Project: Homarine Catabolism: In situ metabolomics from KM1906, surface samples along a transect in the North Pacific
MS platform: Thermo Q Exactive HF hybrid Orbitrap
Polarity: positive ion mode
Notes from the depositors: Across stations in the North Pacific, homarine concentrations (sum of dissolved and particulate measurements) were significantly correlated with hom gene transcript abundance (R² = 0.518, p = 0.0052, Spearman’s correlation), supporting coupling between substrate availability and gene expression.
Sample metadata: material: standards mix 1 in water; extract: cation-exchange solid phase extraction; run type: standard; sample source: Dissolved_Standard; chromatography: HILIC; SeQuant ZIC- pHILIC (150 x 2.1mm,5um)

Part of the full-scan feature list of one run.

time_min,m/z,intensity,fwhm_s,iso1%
9.00,359.094,4.2e4,15,-
9.00,162.009,4.0e4,14,-
9.01,411.109,7.6e4,16,-
9.01,195.088,6.7e4,22,-
9.01,213.094,3.9e4,18,-
9.01,121.102,3.6e4,70,-
9.01,186.953,3.3e4,14,-
9.03,144.061,5.6e4,17,-
9.03,98.985,4.3e4,89,-
9.03,196.081,3.4e4,9,-
9.04,327.159,8.5e4,12,-
9.04,227.262,5.7e4,20,-
9.04,81.071,5.5e4,42,-
9.04,188.450,4.6e4,17,-
9.04,182.191,4.0e4,36,-
9.06,219.019,9.3e4,18,-
9.06,138.055,8.5e4,23,-
9.06,194.131,6.8e4,22,-
9.06,123.117,5.9e4,80,-
9.06,221.017,5.6e4,23,-
9.06,197.154,5.6e4,28,-
9.06,297.242,3.7e4,25,-
9.06,205.086,3.5e4,37,-
9.06,208.170,3.3e4,9,-
9.07,196.135,8.8e4,18,-
9.07,123.081,5.4e4,27,-
9.07,400.225,5.2e4,13,-
9.07,242.223,3.3e4,7,-
9.09,68.050,5.6e4,16,-
9.09,481.115,5.2e4,5,-
9.09,183.138,3.8e4,74,-
9.09,60.082,3.7e4,22,-
9.10,247.177,1.0e5,18,-
9.10,60.058,8.2e4,10,-
9.10,166.084,7.9e4,19,-
9.10,215.088,4.8e4,16,-
9.10,422.194,4.0e4,5,-
9.10,424.105,3.9e4,20,-
9.10,105.070,3.4e4,12,-
9.10,163.148,2.9e4,9,-
9.12,90.092,6.2e4,132,-
9.12,227.201,5.6e4,55,-
9.12,91.051,5.5e4,11,-
9.12,424.121,5.4e4,11,-
9.12,267.101,5.4e4,17,-
9.12,129.102,5.3e4,27,-
9.12,115.747,4.9e4,13,-
9.12,297.279,4.4e4,5,-
9.12,189.801,4.2e4,18,-
9.12,98.061,3.9e4,34,-
9.12,77.039,3.8e4,39,-
9.12,227.164,3.4e4,11,-
9.13,360.178,1.2e5,15,-
9.13,217.114,8.3e4,19,-
9.13,146.093,6.6e4,47,-
9.13,227.258,6.4e4,13,-
9.13,299.258,5.7e4,68,-
9.13,398.133,5.2e4,11,-
9.13,105.045,5.1e4,41,-
9.13,173.081,4.8e4,40,-
9.13,178.123,4.5e4,25,-
9.13,108.081,4.0e4,14,-
9.13,98.097,3.6e4,20,-
9.13,198.149,3.3e4,5,-
9.13,122.060,2.8e4,10,-
9.15,354.169,1.1e5,11,-
9.15,153.091,7.1e4,82,-
9.15,150.110,6.0e4,24,-
9.15,333.035,5.7e4,14,-
9.15,241.216,5.7e4,25,-
9.15,271.227,4.9e4,12,-
9.15,169.053,4.8e4,15,-
9.15,127.051,4.5e4,8,-
9.15,347.013,4.1e4,14,-
9.15,91.042,3.7e4,34,-
9.15,213.149,3.7e4,17,-
9.16,190.031,1.0e5,22,-
9.16,168.058,8.4e4,16,-
9.16,353.081,8.2e4,11,-
9.16,261.054,7.2e4,16,-
9.16,167.053,7.2e4,12,-
9.16,271.275,6.3e4,17,-
9.16,267.268,4.9e4,13,-
9.16,337.108,4.4e4,9,-
9.16,105.034,4.4e4,36,-
9.16,316.285,4.0e4,37,-
9.16,141.984,3.8e4,41,-
9.16,110.061,3.1e4,11,-
9.18,85.077,3.9e4,7,-
9.18,226.107,3.7e4,35,-
9.19,353.021,1.0e5,15,-
9.19,199.181,4.5e4,7,-
9.19,239.128,3.8e4,13,-
9.19,375.004,3.1e4,9,-
9.19,225.185,2.9e4,28,-
9.21,194.044,1.1e5,22,-
9.21,383.400,6.8e4,6,-
9.21,151.023,6.2e4,17,-
9.21,227.183,5.0e4,9,-
9.21,255.232,4.7e4,103,-
9.21,229.073,4.3e4,29,-
9.21,287.050,3.9e4,8,-
9.21,242.223,3.8e4,4,-
9.21,355.368,3.6e4,33,-
9.21,425.267,3.6e4,9,-
9.21,93.070,3.5e4,6,-
9.21,367.109,3.4e4,13,-
9.21,518.068,3.4e4,8,-
9.21,142.004,2.9e4,7,-
9.21,354.115,2.7e4,7,-
9.21,227.176,2.6e4,11,-
9.22,135.081,2.9e4,7,-
9.24,147.113,5.1e4,14,-
9.24,337.048,4.8e4,19,-
9.24,151.097,4.2e4,31,-
9.24,215.164,4.1e4,30,-
9.24,181.159,3.8e4,26,-
9.24,295.300,3.7e4,6,-
9.24,297.279,3.5e4,28,-
9.24,120.066,3.0e4,6,-
9.24,234.134,2.9e4,29,-
9.24,153.077,2.7e4,6,-
9.25,141.091,5.2e4,77,-
9.25,250.010,4.1e4,7,-
9.25,167.070,3.7e4,30,-
9.25,153.128,3.7e4,29,-
9.25,230.175,3.6e4,29,-
9.25,193.159,3.3e4,38,-
9.25,142.098,3.1e4,17,-
9.25,164.136,2.8e4,15,-
9.25,108.045,2.6e4,11,-
9.27,189.039,1.2e5,22,-
9.27,60.058,7.4e4,16,-
9.27,171.138,7.0e4,164,-
9.27,167.053,7.0e4,7,-
9.27,216.196,4.5e4,42,-
9.27,245.194,3.3e4,29,-
9.27,258.207,2.7e4,13,-
9.27,131.163,2.6e4,7,-
9.27,151.112,2.5e4,6,-
9.28,188.176,4.0e4,13,-
9.28,98.024,3.9e4,27,-
9.30,439.353,3.8e4,22,-
9.30,135.117,3.7e4,23,-
9.30,159.077,3.6e4,10,-
9.30,89.080,3.1e4,17,-
9.30,201.112,3.0e4,22,-
9.30,324.077,2.9e4,12,-
9.30,165.091,2.7e4,15,-
9.30,128.107,2.7e4,22,-
9.31,189.087,6.2e4,31,-
9.31,180.982,5.6e4,34,-
9.31,89.035,3.0e4,22,-
9.31,330.264,2.9e4,23,-
9.31,163.148,2.9e4,21,-
9.31,246.243,2.7e4,7,-
9.33,160.097,3.2e4,20,-
9.33,220.118,2.9e4,13,-
9.34,114.067,8.3e4,5,-
9.34,76.076,6.6e4,5,-
9.34,142.086,3.3e4,25,-
9.34,112.087,2.8e4,16,-
9.34,304.248,2.6e4,19,-
9.34,172.153,2.5e4,5,-
9.34,273.254,2.5e4,8,-
9.36,181.014,2.7e4,13,-
9.36,191.164,2.7e4,19,-
9.37,216.095,4.3e4,29,-
9.37,206.140,3.6e4,16,-
9.37,149.014,2.8e4,25,-
9.37,67.042,2.7e4,18,-
9.37,224.100,2.7e4,9,-
9.39,105.070,3.5e4,8,-
9.39,242.187,2.8e4,10,-
9.39,115.087,2.4e4,11,-
9.42,187.017,2.9e4,11,-
9.43,202.991,3.6e4,18,-
9.45,165.991,2.4e4,8,-
9.47,144.066,3.1e4,12,-
9.47,295.300,3.1e4,18,-
9.47,230.917,3.0e4,19,-
9.47,134.081,2.5e4,6,-
9.48,143.082,1.1e5,18,-
9.48,165.035,8.1e4,17,-
9.48,294.206,3.5e4,20,-
9.48,297.243,3.5e4,29,-
9.48,493.328,2.5e4,10,-
9.50,73.066,2.8e4,20,-
9.50,391.961,2.6e4,11,-
9.51,151.112,2.9e4,18,-
9.51,271.227,2.8e4,14,-
9.51,140.107,2.6e4,6,-
9.51,222.950,2.5e4,7,-
9.51,246.243,2.4e4,8,-
9.53,144.928,4.6e4,32,-
9.53,118.050,4.1e4,19,-
9.53,129.066,3.6e4,42,-
9.53,167.143,3.1e4,12,-
9.53,321.241,2.8e4,7,-
9.53,137.096,2.4e4,14,-
